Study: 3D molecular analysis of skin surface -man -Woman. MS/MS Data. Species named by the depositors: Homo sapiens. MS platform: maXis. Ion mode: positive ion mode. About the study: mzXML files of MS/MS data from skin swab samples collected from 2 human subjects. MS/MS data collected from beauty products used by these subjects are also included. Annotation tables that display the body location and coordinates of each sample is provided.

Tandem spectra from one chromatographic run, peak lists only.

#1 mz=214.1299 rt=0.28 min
[
[75.9722,79]
[100.0472,62]
[110.0968,15]
[129.0055,57]
[137.0888,52]
[139.1469,67]
[147.0253,52]
[149.0543,42]
[152.0551,22]
[153.0481,53]
[154.1086,77]
[155.0809,52]
[156.0491,62]
[157.1621,52]
[158.8531,54]
[173.0205,51]
[175.0150,100]
[179.8157,41]
[186.0409,67]
[195.0947,35]
[195.1225,46]
[196.0882,51]
[197.2072,51]
[204.9443,54]
[209.2283,86]
]

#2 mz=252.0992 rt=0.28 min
[
[95.1018,37]
[110.8602,66]
[116.0886,89]
[117.0177,56]
[120.1024,41]
[131.0203,36]
[132.1183,43]
[140.0215,40]
[161.0401,38]
[161.0780,53]
[165.0702,54]
[180.0880,46]
[190.1236,45]
[193.0488,58]
[193.0930,40]
[193.1262,44]
[204.0479,47]
[205.0725,44]
[209.0499,56]
[216.0503,48]
[220.0820,42]
[230.1915,37]
[234.8676,49]
[235.1547,100]
[236.0188,38]
[236.1686,48]
[250.1559,37]
[250.2444,55]
]

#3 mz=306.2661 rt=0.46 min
[
[95.0444,16]
[129.0619,20]
[131.0042,19]
[132.0991,55]
[133.0803,19]
[145.0590,20]
[147.0725,100]
[148.0726,20]
[156.0837,20]
[158.9782,20]
[175.0726,87]
[175.1007,26]
[176.0683,20]
[177.9373,21]
[185.1191,16]
[201.1234,19]
[202.1378,20]
[218.9879,21]
[219.1320,68]
[220.1306,30]
[226.0819,25]
[228.1090,24]
[229.1189,22]
[253.1611,20]
[258.9982,16]
[270.1501,19]
[286.1404,19]
[288.1503,35]
]

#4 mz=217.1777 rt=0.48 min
[
[95.0579,50]
[107.9148,56]
[108.0968,32]
[111.1132,57]
[128.0691,39]
[132.0979,40]
[134.1198,49]
[147.9224,39]
[152.0995,48]
[170.0427,39]
[171.0458,64]
[171.1447,40]
[172.0491,38]
[173.1321,50]
[174.1225,75]
[176.0260,42]
[176.1158,27]
[176.1467,68]
[182.1396,31]
[186.9809,36]
[197.0753,50]
[199.1837,65]
[199.9371,20]
[201.1177,65]
[201.1403,11]
[215.0875,39]
[215.1066,64]
[215.1356,100]
]

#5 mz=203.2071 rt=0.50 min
[
[113.9631,53]
[116.0114,25]
[116.9607,45]
[117.0554,41]
[127.0714,32]
[132.0986,100]
[157.1351,75]
[167.1339,39]
[167.8885,36]
[169.0533,41]
[174.0991,38]
[186.9513,35]
]

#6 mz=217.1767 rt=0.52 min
[
[109.0758,38]
[112.8739,36]
[116.0651,59]
[132.1018,100]
[136.9323,55]
[146.0796,48]
[156.0144,35]
[168.9525,11]
[173.1235,49]
[175.9393,33]
[176.1135,33]
[176.9066,38]
[177.0046,50]
[190.0521,41]
[200.1486,22]
[217.1782,49]
]

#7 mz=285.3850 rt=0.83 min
[
[120.0015,39]
[128.9647,87]
[135.1080,74]
[136.1183,78]
[156.0688,80]
[171.1370,76]
[179.0939,100]
[197.0498,70]
[205.1933,85]
[231.1000,61]
[241.2178,72]
[257.1437,80]
[265.2594,87]
[265.2830,39]
[268.0025,91]
[283.1126,85]
]

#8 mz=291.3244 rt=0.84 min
[
[114.0841,20]
[116.8401,24]
[140.1053,22]
[142.1227,17]
[142.9340,20]
[145.9015,13]
[160.0559,21]
[160.1313,100]
[161.1268,21]
[219.1382,16]
[229.1169,6]
[231.1702,18]
[234.9424,11]
[251.1012,15]
[270.9292,20]
[271.2011,16]
[273.2135,18]
[276.1254,15]
[289.1339,18]
]

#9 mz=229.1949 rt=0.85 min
[
[94.0230,28]
[116.0680,53]
[116.0929,32]
[117.9333,28]
[118.0830,29]
[128.9446,28]
[133.1012,24]
[134.9163,29]
[139.9807,34]
[145.9304,75]
[154.9920,23]
[158.1191,27]
[158.9559,27]
[163.9348,25]
[173.9496,41]
[177.9031,21]
[180.9603,22]
[182.0524,33]
[182.0943,31]
[183.1098,100]
[186.9215,29]
[186.9582,24]
[187.9512,21]
[209.1545,27]
[210.0504,26]
[211.1166,28]
[219.0060,23]
[227.0859,29]
]

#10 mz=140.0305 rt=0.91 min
[
[98.9561,100]
[121.0371,98]
[123.9773,100]
]

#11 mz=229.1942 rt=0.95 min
[
[116.0672,29]
[116.1121,32]
[118.0828,26]
[120.0037,11]
[126.9503,6]
[130.0018,38]
[131.0452,39]
[145.9279,33]
[154.9820,28]
[155.1207,49]
[155.8999,32]
[157.9763,31]
[158.1464,26]
[159.9507,28]
[167.0772,20]
[182.8440,22]
[183.1098,55]
[184.1074,100]
[184.1540,19]
[185.1084,29]
[185.1614,27]
[186.9539,29]
[187.9619,32]
[204.0804,34]
[211.1088,60]
[213.1182,29]
[227.0934,34]
[227.1785,32]
]

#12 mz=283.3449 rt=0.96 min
[
[83.8979,75]
[100.0735,80]
[113.9078,92]
[123.1167,88]
[139.1108,82]
[141.0608,86]
[153.1247,96]
[172.0755,73]
[187.1009,61]
[191.1783,100]
[196.1347,84]
[206.1151,57]
[212.0100,63]
[215.1944,73]
[226.1330,12]
[237.0271,29]
[240.0881,84]
[241.0294,53]
[259.0522,45]
[261.0513,61]
[281.1107,65]
]

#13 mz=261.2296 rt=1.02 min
[
[103.8834,20]
[119.0336,22]
[126.9011,19]
[128.9830,20]
[129.0621,23]
[132.1009,100]
[132.1251,7]
[160.1448,12]
[180.0674,20]
[195.9651,26]
[197.0808,24]
[197.1311,18]
[198.1081,57]
[198.1450,26]
[198.1942,5]
[199.1113,15]
[202.0958,20]
[219.8579,16]
[223.0648,26]
[226.1602,19]
[228.1606,15]
[229.1174,15]
[244.1206,14]
[245.0855,19]
[259.1327,17]
]

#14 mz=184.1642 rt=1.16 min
[
[112.9499,24]
[128.9513,37]
[141.9556,100]
[143.9493,37]
[149.1303,48]
[153.9409,36]
[155.0316,28]
[160.9666,23]
[165.0823,28]
[167.9787,19]
[177.8526,54]
]

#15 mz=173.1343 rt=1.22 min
[
[88.0061,65]
[88.0471,77]
[107.0795,67]
[114.0881,94]
[135.1128,79]
[143.9303,69]
[156.9677,100]
[157.0824,81]
[157.9987,85]
[160.0667,83]
[171.0670,77]
]

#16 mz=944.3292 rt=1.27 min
[
[372.7691,64]
[444.7454,63]
[576.9628,59]
[623.9172,100]
[687.0692,42]
[692.2738,76]
[760.4142,22]
[763.8254,32]
[775.6669,37]
[785.7745,76]
[801.2219,66]
[804.5540,34]
[819.7282,59]
[849.1677,10]
[858.9310,64]
[938.7053,27]
]

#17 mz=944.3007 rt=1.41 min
[
[135.8240,11]
[277.0725,82]
[298.8027,31]
[332.1287,69]
[517.8743,55]
[523.1494,53]
[528.6844,65]
[535.9471,45]
[639.0336,60]
[677.8956,69]
[703.6243,36]
[727.7480,67]
[741.3812,100]
[753.6761,85]
[791.7666,56]
[818.5166,53]
[869.7725,51]
[875.1090,11]
[922.0771,49]
]

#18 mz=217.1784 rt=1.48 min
[
[141.0822,100]
[165.8732,14]
[172.0390,67]
[174.9877,100]
[183.0971,95]
[200.0894,98]
[215.0573,76]
]

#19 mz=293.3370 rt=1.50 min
[
[102.0862,22]
[124.1080,21]
[142.1297,28]
[152.9575,21]
[159.9459,19]
[160.0516,20]
[160.1320,100]
[166.1476,24]
[191.0959,19]
[200.0951,19]
[202.0844,18]
[247.0943,19]
[248.8898,9]
[273.2139,25]
[274.2166,21]
[291.2242,23]
]

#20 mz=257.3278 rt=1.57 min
[
[89.0676,95]
[115.0703,58]
[117.1049,74]
[128.9286,24]
[128.9896,89]
[164.9391,63]
[168.8929,81]
[173.1499,65]
[191.9687,79]
[195.1217,65]
[216.0593,63]
[219.2090,52]
[219.9107,100]
[234.0101,60]
[236.9321,52]
[236.9842,42]
[237.2140,52]
[237.9808,71]
[238.2264,68]
[239.0964,56]
[239.1418,69]
[240.1559,82]
[242.9485,21]
[243.1315,76]
[243.8239,47]
[244.9406,26]
[252.1050,82]
]

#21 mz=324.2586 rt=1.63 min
[
[142.9388,23]
[210.0907,18]
[248.8582,30]
[263.1614,23]
[265.0628,23]
[266.2628,17]
[266.9126,21]
[267.0036,22]
[267.2611,32]
[267.2976,27]
[268.2739,58]
[268.2992,17]
[279.0030,17]
[282.0658,13]
[283.2634,13]
[285.2744,100]
[286.2858,24]
[288.1199,23]
]

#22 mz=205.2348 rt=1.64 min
[
[110.0067,34]
[113.0621,38]
[120.1094,53]
[128.9559,55]
[129.1118,100]
[131.9672,39]
[134.9648,48]
[139.1203,35]
[142.1193,84]
[144.0425,21]
[145.9269,36]
[159.0086,29]
[160.0188,28]
[162.9977,48]
[163.0739,39]
[167.1340,48]
[167.9092,37]
[168.1413,57]
[171.1204,51]
[179.0329,23]
[185.1763,28]
[186.9625,37]
[187.1201,36]
[188.0794,35]
[188.9592,39]
[189.0631,33]
[196.0875,44]
[203.1096,37]
]

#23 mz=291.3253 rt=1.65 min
[
[118.0608,34]
[136.0697,36]
[140.1008,27]
[160.1311,100]
[161.0601,29]
[161.1257,27]
[189.0248,39]
[189.0713,21]
[197.9924,13]
[205.0967,23]
[273.2097,28]
[273.2533,11]
[289.2121,9]
]

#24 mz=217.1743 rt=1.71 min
[
[123.0286,23]
[123.1146,68]
[130.9953,100]
[158.8004,85]
[176.9225,51]
[211.0003,25]
]

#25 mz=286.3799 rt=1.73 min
[
[98.0929,78]
[101.9354,66]
[130.9976,78]
[155.0763,100]
[170.1417,40]
[183.2050,24]
[199.0747,53]
[213.1853,59]
[225.1111,43]
[238.0148,83]
[240.9957,81]
[241.9449,55]
[267.1209,66]
]

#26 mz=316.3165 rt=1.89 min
[
[110.0694,89]
[115.0342,83]
[167.1881,11]
[183.1324,62]
[207.0191,92]
[216.1181,77]
[223.0767,68]
[224.0913,77]
[224.1181,74]
[228.9668,51]
[258.1727,94]
[269.1052,70]
[273.8854,74]
[291.1035,25]
[301.1254,49]
[302.1206,100]
[314.0612,68]
]

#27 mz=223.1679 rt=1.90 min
[
[97.9727,100]
[143.9588,91]
[155.0564,75]
[159.0034,89]
[162.9290,89]
[163.0687,95]
[184.9542,75]
[184.9867,70]
[192.1259,89]
[194.0393,93]
[203.1010,82]
[207.0962,89]
[220.7851,59]
]

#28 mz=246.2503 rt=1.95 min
[
[97.0394,77]
[112.0213,100]
[125.0629,67]
[148.1139,61]
[162.9468,65]
[182.9463,21]
[185.0354,98]
[195.1495,91]
[200.0443,70]
[202.9478,68]
[203.1265,82]
[205.0994,72]
[212.0593,65]
[212.1433,98]
[213.1066,100]
[215.0281,74]
[226.9476,56]
[227.0885,89]
]

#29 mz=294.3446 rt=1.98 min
[
[98.9798,24]
[124.1057,21]
[132.0587,19]
[139.0383,30]
[142.1170,9]
[152.0410,24]
[160.1320,100]
[161.1333,22]
[191.9992,20]
[205.0967,16]
[207.0619,19]
[215.9454,21]
[232.0996,17]
[236.8925,25]
[238.8905,22]
[249.0687,21]
[257.2589,22]
[272.9639,23]
[291.0830,19]
]

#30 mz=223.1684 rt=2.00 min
[
[102.9848,88]
[116.9737,60]
[141.9605,100]
[148.9871,83]
[149.0065,64]
[177.0469,74]
[182.9788,66]
[183.9707,71]
[203.1352,64]
[204.0153,84]
]

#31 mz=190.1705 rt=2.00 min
[
[108.9345,19]
[108.9843,21]
[131.9536,26]
[144.0975,100]
[144.8221,4]
[145.1024,31]
[146.1590,27]
[149.9601,54]
[154.9376,28]
[165.9836,27]
[166.9746,15]
[167.9737,18]
[172.0913,20]
[174.9832,28]
]

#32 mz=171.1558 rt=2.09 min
[
[76.0110,32]
[109.0217,38]
[112.0130,35]
[113.0198,21]
[125.0563,51]
[126.0731,63]
[130.0859,44]
[130.9998,45]
[139.9925,47]
[144.0903,42]
[155.0986,48]
[169.0437,100]
]

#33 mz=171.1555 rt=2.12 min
[
[125.0541,75]
[126.0240,61]
[130.0110,52]
[141.0516,61]
[144.1023,68]
[150.1503,18]
[151.0392,95]
[169.0438,100]
]

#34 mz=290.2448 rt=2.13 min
[
[105.9111,53]
[141.8372,100]
[145.9474,79]
[157.0924,40]
[160.1281,74]
[165.0502,78]
[169.0457,76]
[178.9211,55]
[224.0466,79]
[227.2088,57]
[231.0611,95]
[246.7254,33]
[248.9935,48]
[250.9629,64]
[260.2100,74]
[261.0645,64]
[268.1561,83]
[273.2226,69]
[288.0662,69]
[288.1743,78]
]

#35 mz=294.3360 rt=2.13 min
[
[112.1373,28]
[119.0488,36]
[120.0474,32]
[132.0679,50]
[132.0885,41]
[136.1209,9]
[137.0720,40]
[160.1302,100]
[162.1326,31]
[185.1601,41]
[197.0473,35]
[201.0420,38]
[217.7975,47]
[222.8835,28]
[232.1361,22]
[235.0464,36]
[249.2133,44]
[275.0655,42]
[279.2393,29]
[292.2283,38]
]

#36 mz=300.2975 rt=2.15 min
[
[116.0265,10]
[122.0282,15]
[137.0552,100]
[147.0384,13]
[153.0634,12]
[155.9200,6]
[162.0997,9]
[179.0862,10]
[183.0758,15]
[213.1592,9]
[220.8829,13]
[239.1305,10]
[239.2290,10]
[241.0915,14]
[241.1409,11]
[257.2349,13]
[257.2686,11]
[258.2525,10]
[259.0622,14]
[260.1458,14]
[270.9231,10]
[271.1491,14]
[273.1021,15]
[275.2503,10]
[283.1752,77]
[284.1720,14]
[285.1177,15]
[285.1758,14]
]

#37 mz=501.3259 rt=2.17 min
[
[110.0735,100]
[154.0794,93]
[155.0789,80]
[181.0461,73]
[210.9253,71]
[211.0669,73]
[219.0444,62]
[220.9628,91]
[227.1249,71]
[228.1035,57]
[320.0204,54]
[323.2213,77]
[326.1650,64]
[333.2537,55]
[333.3699,54]
[369.1098,79]
[370.0470,70]
[376.9302,54]
[380.1202,54]
[381.0402,89]
[403.1776,55]
[405.0896,82]
[410.2482,79]
[415.2649,61]
[426.1700,79]
[440.8646,54]
[487.2330,89]
[499.1861,89]
]

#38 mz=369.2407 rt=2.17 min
[
[110.0673,85]
[162.0617,83]
[167.0647,74]
[233.0526,74]
[298.9161,96]
[307.1773,70]
[321.1320,74]
[322.1133,70]
[324.1879,74]
[327.2079,72]
[333.1956,81]
[343.2661,30]
[349.0227,62]
[367.2099,100]
]

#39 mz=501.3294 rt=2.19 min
[
[110.0902,60]
[124.0326,63]
[137.0557,46]
[169.0948,23]
[230.1334,53]
[270.1342,75]
[281.1344,91]
[303.1139,60]
[309.3011,49]
[334.1658,51]
[361.8857,75]
[363.0145,51]
[367.0138,68]
[369.1172,56]
[373.1190,84]
[384.0833,82]
[417.0345,61]
[419.4435,58]
[420.1610,67]
[421.4917,86]
[425.1845,54]
[428.0820,70]
[440.9939,51]
[441.1736,40]
[455.9907,28]
[471.1950,100]
[487.6676,68]
[498.3015,54]
]

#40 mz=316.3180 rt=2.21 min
[
[96.9904,51]
[102.0837,55]
[102.1103,100]
[115.0362,77]
[123.1190,56]
[123.9993,65]
[128.1099,95]
[133.0461,65]
[150.8215,45]
[152.0458,88]
[159.1066,45]
[162.0591,56]
[174.0808,59]
[187.1054,76]
[193.0483,67]
[193.9839,55]
[214.0460,30]
[214.9815,71]
[225.0125,47]
[227.1696,56]
[237.0548,33]
[239.0842,79]
[254.0931,70]
[273.0362,59]
[282.8451,36]
[298.1732,53]
[314.7666,48]
]

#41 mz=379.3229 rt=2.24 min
[
[91.0315,53]
[100.8715,65]
[139.0477,67]
[167.0672,93]
[199.1309,82]
[200.1318,45]
[217.0903,62]
[233.0921,83]
[239.0505,52]
[239.8573,37]
[245.1652,28]
[261.1127,55]
[269.0888,58]
[270.8969,43]
[310.0436,78]
[318.7189,40]
[319.1631,62]
[319.2591,35]
[320.2375,75]
[320.2625,42]
[322.0989,33]
[323.9335,10]
[331.1212,63]
[345.8589,23]
[355.3107,58]
[370.8320,100]
[377.0886,55]
[377.2779,62]
]

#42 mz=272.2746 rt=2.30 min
[
[97.9944,58]
[115.0448,71]
[120.0169,58]
[138.1317,57]
[139.0312,55]
[153.0880,48]
[156.9503,68]
[160.1271,68]
[167.0689,100]
[169.0741,68]
[176.1611,9]
[182.0944,60]
[183.0919,63]
[184.9787,63]
[187.2100,18]
[187.9240,51]
[196.1405,58]
[209.0826,58]
[211.1189,78]
[212.1436,63]
[240.9339,9]
[250.0621,42]
[267.2608,48]
]

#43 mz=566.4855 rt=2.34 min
[
[113.0812,55]
[116.0608,56]
[122.9734,66]
[133.8714,82]
[143.9900,58]
[165.0505,69]
[171.0618,75]
[178.1368,66]
[195.0274,62]
[211.1044,54]
[241.9542,65]
[247.1225,52]
[249.1222,63]
[276.1357,55]
[299.1534,100]
[343.1369,54]
[403.2174,54]
[427.0165,59]
[477.5527,62]
[497.2939,58]
[525.5092,66]
[534.8924,56]
[540.1191,63]
[545.1807,90]
[553.4772,54]
[564.2538,58]
[564.7833,55]
[564.9441,55]
]

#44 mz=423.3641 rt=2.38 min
[
[102.0479,81]
[121.0567,83]
[123.0505,69]
[123.1101,76]
[129.0982,100]
[138.0895,78]
[154.8706,76]
[164.9800,90]
[187.0927,86]
[207.0961,67]
[213.0195,74]
[213.1328,86]
[237.1037,71]
[247.1223,67]
[268.0743,65]
[285.2393,86]
[300.1451,67]
[309.6719,86]
[318.0794,74]
[329.2190,74]
[339.2003,65]
[342.8528,81]
[347.7075,74]
[358.1552,72]
[366.1258,64]
[385.0468,88]
[392.0873,86]
[400.7156,88]
]

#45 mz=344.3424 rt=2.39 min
[
[121.9054,39]
[134.0670,35]
[136.9158,39]
[176.9700,31]
[185.0706,38]
[189.0356,33]
[194.0171,31]
[195.1189,32]
[207.9876,30]
[213.0747,35]
[215.0950,43]
[219.8045,36]
[221.1311,28]
[247.1294,35]
[251.8902,30]
[255.7927,37]
[256.0410,42]
[267.0556,40]
[293.1028,29]
[293.1300,40]
[298.0803,42]
[303.1136,47]
[310.1203,26]
[327.2012,100]
[327.2543,56]
[327.9169,29]
[328.1991,35]
[333.1370,29]
]

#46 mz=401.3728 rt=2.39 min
[
[113.0663,62]
[132.0860,56]
[139.0498,53]
[150.0356,65]
[177.1077,62]
[190.1205,98]
[190.9665,71]
[207.1404,83]
[212.8714,59]
[215.1477,55]
[222.9278,48]
[225.1437,52]
[229.9853,59]
[267.1369,50]
[268.1623,62]
[295.1640,50]
[298.0494,56]
[313.0707,70]
[314.2689,74]
[324.1588,82]
[353.1868,44]
[357.2144,38]
[362.9574,61]
[383.1828,68]
[384.2312,42]
[385.1952,55]
[392.1937,100]
[399.3228,76]
]

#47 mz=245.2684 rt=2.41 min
[
[116.9607,31]
[132.0991,89]
[133.0965,11]
[140.0441,52]
[156.1311,26]
[161.9678,28]
[162.1198,66]
[169.1154,26]
[186.0600,45]
[197.1238,62]
[199.1784,36]
[200.2245,17]
[206.2209,6]
[207.0647,39]
[208.8149,37]
[216.0652,51]
[228.0491,13]
[228.9063,33]
[243.1037,46]
[243.1354,100]
[243.2278,60]
]

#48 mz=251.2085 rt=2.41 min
[
[113.8547,60]
[114.9700,73]
[144.0520,84]
[161.0499,47]
[174.1516,82]
[181.8472,10]
[188.2294,86]
[190.9913,71]
[193.1118,55]
[204.0464,66]
[206.0837,100]
[236.0295,63]
[241.1314,65]
[246.1629,71]
]

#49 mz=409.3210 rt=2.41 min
[
[131.9923,72]
[149.8090,97]
[183.1483,57]
[193.0593,74]
[211.1071,100]
[228.0611,50]
[252.1335,59]
[256.1684,76]
[259.0683,76]
[261.7881,52]
[263.9108,52]
[276.1190,66]
[278.1296,97]
[291.0760,86]
[311.0496,71]
[321.2100,57]
[330.8964,57]
[333.1624,81]
[343.8557,86]
[348.0861,67]
[362.1050,52]
[390.9967,72]
[391.1976,71]
[392.2106,76]
[394.2297,66]
[403.2130,84]
[406.6725,86]
[407.1663,98]
]

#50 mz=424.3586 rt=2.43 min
[
[112.1098,65]
[130.0495,92]
[132.0975,62]
[136.0697,58]
[142.1311,70]
[143.0768,77]
[151.1515,78]
[153.0928,87]
[171.0408,65]
[173.1133,85]
[216.0974,63]
[218.1703,72]
[226.1271,87]
[232.0661,65]
[240.1269,90]
[247.0003,70]
[247.1286,73]
[268.1135,65]
[286.1407,93]
[297.0781,62]
[297.1535,58]
[301.1595,85]
[308.9581,67]
[341.1822,70]
[347.8225,73]
[408.2149,62]
[414.2432,78]
[422.7301,100]
]

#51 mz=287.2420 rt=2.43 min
[
[190.1233,42]
[191.1151,44]
[196.0930,49]
[200.0781,56]
[203.0386,68]
[215.2003,61]
[215.9219,56]
[223.9332,25]
[241.0943,100]
[244.9344,63]
[250.1532,45]
[258.0801,59]
[285.2879,63]
[285.2972,79]
]
